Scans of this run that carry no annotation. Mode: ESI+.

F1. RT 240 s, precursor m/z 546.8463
m/z	intensity
89.061	17
102.069	6
124.083	3
133.087	22
144.078	5
177.113	11
233.080	17
337.107	100
338.110	18

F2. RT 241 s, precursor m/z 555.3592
m/z	intensity
87.047	12
89.062	47
102.069	28
120.081	8
124.081	13
133.088	100
144.078	15
149.062	15
166.090	11
177.113	40
188.105	10
221.141	9
259.086	9
277.095	16
309.203	7
337.106	7
553.221	8
553.326	11

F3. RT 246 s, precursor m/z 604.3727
m/z	intensity
73.031	10
80.056	7
87.046	7
89.061	72
102.069	27
124.083	13
131.072	7
133.087	100
146.096	12
155.101	12
177.114	33
289.108	19
291.159	8
337.108	12
365.142	6
409.055	7
601.327	6
601.837	7

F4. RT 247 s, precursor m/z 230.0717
m/z	intensity
77.038	5
95.051	9
105.035	100
106.037	7
149.061	82
150.066	10
163.028	4
179.003	11
197.015	22
215.025	32

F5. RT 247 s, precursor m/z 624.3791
m/z	intensity
477.993	4
540.010	11
558.020	4
622.034	100

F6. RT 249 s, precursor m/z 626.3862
m/z	intensity
89.062	7
133.087	11
177.115	5
478.996	3
541.013	10
559.026	4
622.034	3
623.038	100
624.039	25

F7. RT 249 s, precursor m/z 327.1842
m/z	intensity
93.072	5
105.035	6
133.066	17
135.048	5
135.082	4
145.066	35
146.067	6
149.062	7
163.078	4
197.014	11
215.025	12
221.119	100
222.122	10
239.129	18
257.139	7
265.145	15
285.071	4
325.203	7

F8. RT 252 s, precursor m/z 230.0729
m/z	intensity
77.041	5
95.051	9
105.035	100
106.037	10
149.062	64
150.065	8
179.004	6
181.040	4
197.014	16
215.025	30

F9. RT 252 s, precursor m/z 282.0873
m/z	intensity
95.049	3
105.042	13
107.051	100
108.054	8
119.085	3
133.067	9
143.086	3
147.045	14
147.081	9
148.081	3
149.061	14
179.004	9
197.014	13
215.024	22

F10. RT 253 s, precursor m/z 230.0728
m/z	intensity
77.039	7
95.050	7
105.035	100
106.041	9
149.061	64
160.994	6
179.002	10
185.083	3
197.016	18
203.096	6
215.027	22
216.031	4
221.109	6

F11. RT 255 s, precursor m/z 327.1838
m/z	intensity
105.035	6
117.072	23
118.074	7
125.061	6
135.083	5
145.066	100
146.071	10
147.118	6
149.061	28
149.098	7
150.064	5
163.078	46
163.115	5
197.018	6
209.121	13
215.026	17
285.073	5
325.202	7

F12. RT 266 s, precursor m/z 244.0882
m/z	intensity
95.051	8
105.036	29
106.038	7
107.039	8
133.019	7
133.102	5
151.030	5
160.992	11
163.030	8
163.078	5
179.002	35
182.997	5
197.013	68
202.026	5
209.073	5
215.024	100
216.025	11
233.035	9

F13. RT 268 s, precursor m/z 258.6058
m/z	intensity
77.039	4
95.049	4
105.035	100
106.038	7
133.021	3
160.993	9
163.077	34
164.081	7
179.003	19
180.009	3
197.014	34
198.016	3
215.024	47
216.029	5
233.036	4

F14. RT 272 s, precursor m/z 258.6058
m/z	intensity
77.040	3
95.050	5
105.035	100
106.038	10
160.993	12
163.077	36
164.081	4
179.003	25
197.014	47
198.018	4
209.073	3
211.030	5
215.025	72
216.027	6
229.040	3
233.034	4

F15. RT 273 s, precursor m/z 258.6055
m/z	intensity
77.041	5
95.050	5
105.035	100
106.038	8
133.019	3
151.029	3
160.993	14
163.077	36
164.081	4
179.003	29
191.061	3
197.014	52
198.017	6
211.030	5
215.025	79
216.028	7
229.041	5
233.036	5

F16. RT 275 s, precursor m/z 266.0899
m/z	intensity
95.050	9
105.035	100
126.985	9
137.002	9
148.991	14
150.985	85
151.987	9
163.075	9
168.997	59
169.997	8
191.015	8
197.013	10
209.027	40
210.033	10
212.986	24
215.025	12
230.995	8
253.016	23

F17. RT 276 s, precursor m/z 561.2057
m/z	intensity
160.992	5
179.003	10
197.014	21
215.024	40
237.044	3
255.055	7
261.111	5
277.078	4
295.088	36
296.092	6
313.099	48
314.103	8
323.083	100
324.086	17
341.094	85
342.097	12
515.198	4

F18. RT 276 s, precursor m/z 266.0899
m/z	intensity
105.035	53
130.981	6
148.991	22
150.985	100
151.988	11
163.077	8
164.964	6
168.997	58
182.975	8
191.018	12
194.976	8
207.034	7
209.028	31
210.992	7
212.986	34
229.998	10
230.998	6
253.018	48

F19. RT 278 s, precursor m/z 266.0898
m/z	intensity
105.035	60
134.990	6
146.980	6
148.989	15
150.985	100
163.077	6
168.996	63
169.998	10
187.007	6
191.014	8
194.973	8
205.017	7
209.028	31
212.986	35
230.997	12
235.009	7
253.018	43
254.019	6

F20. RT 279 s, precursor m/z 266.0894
m/z	intensity
105.035	55
130.979	6
146.973	7
148.990	18
150.985	100
151.988	7
163.077	10
164.962	6
168.996	39
169.999	5
187.009	6
191.018	10
194.976	9
207.027	6
209.027	28
212.987	32
230.999	10
253.018	26

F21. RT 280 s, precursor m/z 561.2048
m/z	intensity
160.993	6
162.116	4
179.002	12
197.014	20
215.024	35
237.045	4
255.054	6
261.112	8
277.075	6
295.086	39
296.091	7
313.098	57
314.100	7
323.082	100
324.086	15
341.093	78
342.095	15
515.202	3

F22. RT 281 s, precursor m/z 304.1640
m/z	intensity
105.034	54
160.990	10
179.003	34
191.060	24
197.013	65
207.059	10
209.070	11
215.024	100
217.075	13
229.077	16
231.090	28
243.091	13
247.086	52
251.096	12
269.107	37
271.122	18
287.120	54
295.091	14

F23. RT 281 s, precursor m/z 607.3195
m/z	intensity
247.086	6
261.112	3
269.106	4
287.117	6
351.186	8
365.137	5
366.140	6
369.197	35
370.201	7
387.208	100
388.210	19
607.320	6

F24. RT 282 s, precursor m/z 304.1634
m/z	intensity
105.035	53
160.993	19
179.002	31
191.059	18
197.013	64
209.070	16
211.064	10
215.024	100
216.024	10
217.075	10
229.077	30
231.091	16
233.036	10
243.092	11
247.086	35
251.096	10
269.107	38
287.119	49

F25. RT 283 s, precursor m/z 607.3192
m/z	intensity
229.077	5
247.088	10
261.111	7
262.116	4
269.109	8
287.116	9
351.187	12
353.235	6
365.137	13
366.143	19
367.141	7
367.176	4
369.197	82
370.202	20
387.207	100
388.210	19
389.212	4
607.325	7

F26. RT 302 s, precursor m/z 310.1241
m/z	intensity
71.014	15
86.990	3
100.022	13
116.017	35
118.033	22
166.956	100
168.953	5
184.968	9

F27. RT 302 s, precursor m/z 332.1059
m/z	intensity
105.035	32
140.015	28
149.060	100
150.063	10
177.029	18
215.023	3
332.105	4

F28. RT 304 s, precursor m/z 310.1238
m/z	intensity
71.014	10
100.020	12
105.034	6
116.016	29
118.032	23
166.956	100
168.954	4
184.966	8
215.021	4

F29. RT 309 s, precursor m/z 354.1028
m/z	intensity
105.033	26
121.029	23
133.101	9
135.046	8
149.059	12
165.054	8
178.998	10
197.012	26
215.023	31
265.144	12
351.213	11
352.211	9
354.104	100

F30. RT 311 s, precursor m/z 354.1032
m/z	intensity
105.034	46
121.026	20
131.086	24
133.103	23
135.044	41
145.063	21
149.060	36
157.098	22
179.004	24
197.012	44
215.025	74
247.136	26
285.068	33
352.220	40
354.104	100

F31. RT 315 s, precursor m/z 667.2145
m/z	intensity
227.146	3
299.138	4
335.182	4
335.218	10
337.104	100
338.109	24
339.110	3
353.098	96
354.103	20
549.227	4
609.248	13

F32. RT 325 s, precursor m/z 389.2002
m/z	intensity
140.005	100
149.010	34
154.003	93
163.007	72
182.033	53
190.985	21
191.038	22
208.996	32
210.064	38
219.054	62
237.064	63
238.095	23
247.049	21
265.058	56
303.112	26
306.996	41
321.121	70
363.058	32

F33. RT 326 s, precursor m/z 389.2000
m/z	intensity
114.008	25
140.005	100
149.010	36
154.002	80
163.007	62
182.034	41
190.987	20
201.043	21
208.996	43
210.065	27
219.053	56
237.064	51
238.095	19
265.059	46
303.110	26
306.996	41
321.120	60
363.058	29

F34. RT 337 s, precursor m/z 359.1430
m/z	intensity
105.033	38
106.037	6
147.043	100
148.045	7
149.058	22
163.075	34
191.071	4
197.008	5
359.144	16

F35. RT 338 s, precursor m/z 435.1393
m/z	intensity
105.032	9
119.049	5
149.058	8
179.003	8
197.011	8
215.021	20
285.063	6
295.085	8
313.095	10
433.172	4
433.209	5
433.259	9
433.303	4
435.140	100

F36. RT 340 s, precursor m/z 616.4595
m/z	intensity
117.091	49
149.057	13
175.134	19
233.172	17
261.107	69
299.140	15
303.120	48
337.103	50
379.114	62
381.129	25
393.966	17
409.159	15
455.980	24
475.994	23
477.985	38
540.001	100
558.014	45
613.316	17

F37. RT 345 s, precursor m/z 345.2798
m/z	intensity
85.028	24
105.033	100
106.036	7
133.026	11
144.102	10
149.058	13
163.028	3
163.074	84
164.078	10
179.001	5
183.172	4
197.011	8
215.020	7
285.197	5

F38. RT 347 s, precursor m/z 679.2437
m/z	intensity
337.102	47
338.105	8
365.132	100
366.137	20
391.085	3

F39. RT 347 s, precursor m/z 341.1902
m/z	intensity
85.028	4
95.051	3
105.033	100
105.068	5
106.034	3
119.084	5
131.085	4
144.092	3
149.059	5
163.074	80
164.079	5
197.009	5
209.024	5
212.978	4
215.023	8
269.137	3
341.191	11

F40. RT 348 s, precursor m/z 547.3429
m/z	intensity
233.076	18
337.102	100
338.105	19
339.111	3
545.359	11
547.342	68

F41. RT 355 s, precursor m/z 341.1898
m/z	intensity
95.048	3
105.033	100
105.070	5
106.039	3
149.059	3
163.074	93
164.077	10
215.021	5
253.012	3
269.134	6
285.128	11
286.126	4
341.189	88

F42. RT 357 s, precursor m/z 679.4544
m/z	intensity
163.073	1
335.214	1
337.100	13
338.107	2
341.192	1
363.116	4
364.118	1
365.132	24
366.136	6
367.139	1
677.441	2
679.455	100

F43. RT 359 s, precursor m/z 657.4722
m/z	intensity
115.074	10
117.090	39
175.131	19
227.123	10
337.101	44
338.105	69
339.106	51
340.110	37
341.122	23
341.192	18
359.145	10
369.193	8
387.200	10
397.216	9
469.044	53
619.220	100
620.219	26
637.228	11

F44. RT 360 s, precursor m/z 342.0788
m/z	intensity
77.038	3
95.048	4
105.033	100
106.037	8
149.058	68
150.061	5
150.982	19
163.074	10
168.993	10
176.996	5
194.971	4
195.008	10
212.983	16
230.992	7
238.997	21
257.008	3
265.013	5
283.023	24

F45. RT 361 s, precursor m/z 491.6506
m/z	intensity
105.033	40
106.036	3
149.058	63
150.062	6
178.999	4
197.010	7
215.020	11
267.051	7
285.061	9
334.093	100
335.096	13
345.060	3
371.076	13
389.087	9
475.102	28
476.105	8

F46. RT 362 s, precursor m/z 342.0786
m/z	intensity
77.039	3
95.048	5
105.033	100
106.037	7
149.058	68
150.062	6
150.982	20
163.074	11
168.992	10
176.999	4
194.972	4
195.007	9
212.983	15
230.993	7
238.997	22
265.012	5
283.023	24

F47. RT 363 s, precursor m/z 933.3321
m/z	intensity
469.043	8
619.218	100
620.221	37
621.220	11
637.228	11
638.232	4

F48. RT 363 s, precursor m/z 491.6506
m/z	intensity
105.033	39
106.036	3
149.058	62
150.062	6
179.000	4
197.010	6
215.020	11
267.051	6
285.061	10
334.093	100
335.096	12
345.060	3
371.076	13
389.087	9
475.102	30
476.105	8

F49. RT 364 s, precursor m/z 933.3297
m/z	intensity
469.041	9
619.217	100
620.221	35
621.220	11
637.227	12
638.232	4

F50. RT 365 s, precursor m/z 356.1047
m/z	intensity
105.033	49
119.048	6
149.058	100
150.061	4
178.999	4
197.009	8
215.020	12
267.051	3
285.060	5
311.076	5

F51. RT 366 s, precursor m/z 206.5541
m/z	intensity
77.039	11
95.048	14
105.033	100
106.038	4
117.000	4
150.982	16
160.989	18
168.992	4
178.998	44
180.007	6
197.010	94
198.014	4

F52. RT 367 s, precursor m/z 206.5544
m/z	intensity
77.038	17
95.047	23
105.033	100
105.069	6
106.037	7
116.999	7
150.982	18
160.990	28
168.992	13
178.999	61
197.008	77
198.013	6

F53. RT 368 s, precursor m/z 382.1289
m/z	intensity
99.079	5
105.034	13
113.094	6
149.058	37
150.065	6
197.011	8
215.023	9
382.128	100

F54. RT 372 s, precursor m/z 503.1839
m/z	intensity
105.032	12
149.057	100
150.061	11
193.082	4
282.080	3

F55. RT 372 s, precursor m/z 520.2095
m/z	intensity
105.032	11
149.057	100
150.061	11
193.083	8
271.069	4
337.122	4

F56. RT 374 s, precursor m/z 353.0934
m/z	intensity
105.033	4
119.049	5
136.997	8
164.991	6
197.005	5
215.019	8
233.074	100
234.078	9
337.201	5
351.208	6

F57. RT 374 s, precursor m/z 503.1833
m/z	intensity
105.032	13
149.057	100
150.061	11
193.082	4
282.080	8
337.125	3

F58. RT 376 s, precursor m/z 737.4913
m/z	intensity
117.089	1
149.056	1
337.099	1
365.135	1
554.255	1
614.267	1
674.288	2
675.288	1
734.312	5
735.314	2
735.466	1
737.491	100

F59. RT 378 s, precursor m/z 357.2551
m/z	intensity
105.033	13
142.157	2
149.058	7
156.979	2
163.074	8
174.990	5
193.000	6
197.009	2
215.020	4
231.051	5
249.060	14
250.066	2
267.072	6
278.246	2
285.063	3
296.253	2
355.278	3
357.255	100

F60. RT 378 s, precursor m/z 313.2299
m/z	intensity
105.032	38
149.057	100
150.061	6
313.230	14

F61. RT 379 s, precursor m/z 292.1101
m/z	intensity
105.033	29
121.065	10
146.997	9
149.056	9
151.108	17
156.980	9
160.989	13
164.119	10
174.988	20
178.999	34
193.000	13
197.009	67
198.011	12
215.019	100
247.081	9
249.059	22
267.048	16
285.057	13

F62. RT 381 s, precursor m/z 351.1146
m/z	intensity
85.101	5
89.059	8
105.032	13
133.082	8
149.057	7
195.120	7
233.066	4
351.115	100

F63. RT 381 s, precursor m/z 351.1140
m/z	intensity
91.054	5
105.031	8
149.057	11
150.062	4
150.980	4
197.007	8
215.018	10
349.235	4
351.114	100

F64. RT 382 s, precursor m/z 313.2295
m/z	intensity
105.032	31
149.057	100
150.061	5
313.229	14

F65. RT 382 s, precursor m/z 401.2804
m/z	intensity
105.032	1
149.056	1
179.000	1
215.017	1
271.062	1
285.059	1
289.074	1
345.138	4
346.140	1
399.306	1
401.281	100

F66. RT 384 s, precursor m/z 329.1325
m/z	intensity
105.032	31
119.047	40
120.052	4
149.057	100
150.060	4
163.072	50
164.075	3

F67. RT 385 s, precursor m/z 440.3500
m/z	intensity
85.100	48
89.058	100
105.032	73
133.085	92
149.057	74
177.114	35
178.998	30
180.987	53
215.018	67
233.071	68
283.170	46
285.057	70
389.082	28
399.061	31

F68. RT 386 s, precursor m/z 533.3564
m/z	intensity
105.033	2
119.084	1
125.093	1
149.057	12
150.060	1
193.079	1
197.007	1
215.020	1
261.107	1
262.115	1
267.051	1
285.057	1
351.138	1
531.358	4
533.357	100

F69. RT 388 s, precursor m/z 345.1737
m/z	intensity
95.048	4
105.032	79
106.035	6
149.057	3
158.979	3
163.072	70
164.076	7
192.955	3
210.964	2
215.018	6
215.040	8
228.977	3
233.051	21
285.038	3
289.112	62
290.117	9
341.096	3
345.174	100

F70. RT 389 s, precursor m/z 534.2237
m/z	intensity
105.032	8
149.057	100
150.060	10
193.082	9
351.135	4

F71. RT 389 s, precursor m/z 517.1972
m/z	intensity
105.032	13
149.057	100
150.061	10
193.083	6
233.075	4

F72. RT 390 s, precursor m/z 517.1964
m/z	intensity
105.031	11
113.058	4
149.057	100
150.060	11
193.084	6
233.074	7
459.239	7
515.362	5

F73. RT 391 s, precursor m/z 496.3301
m/z	intensity
86.095	5
104.105	24
124.997	6
184.070	100
185.073	6
313.268	5
478.320	3
496.330	17

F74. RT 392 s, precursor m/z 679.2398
m/z	intensity
337.098	42
338.103	9
365.128	100
366.131	22
367.133	4

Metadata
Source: Homo sapiens
Acquired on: maXis
Preparation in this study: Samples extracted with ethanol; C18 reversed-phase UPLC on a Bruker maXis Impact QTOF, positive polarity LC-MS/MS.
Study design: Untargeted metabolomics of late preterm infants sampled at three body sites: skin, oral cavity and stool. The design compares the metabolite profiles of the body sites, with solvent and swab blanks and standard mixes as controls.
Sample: clinical group: healthy late preterm infant; material: feces; method: C18 RP-UPLC maXis Impact positive mode
Keywords: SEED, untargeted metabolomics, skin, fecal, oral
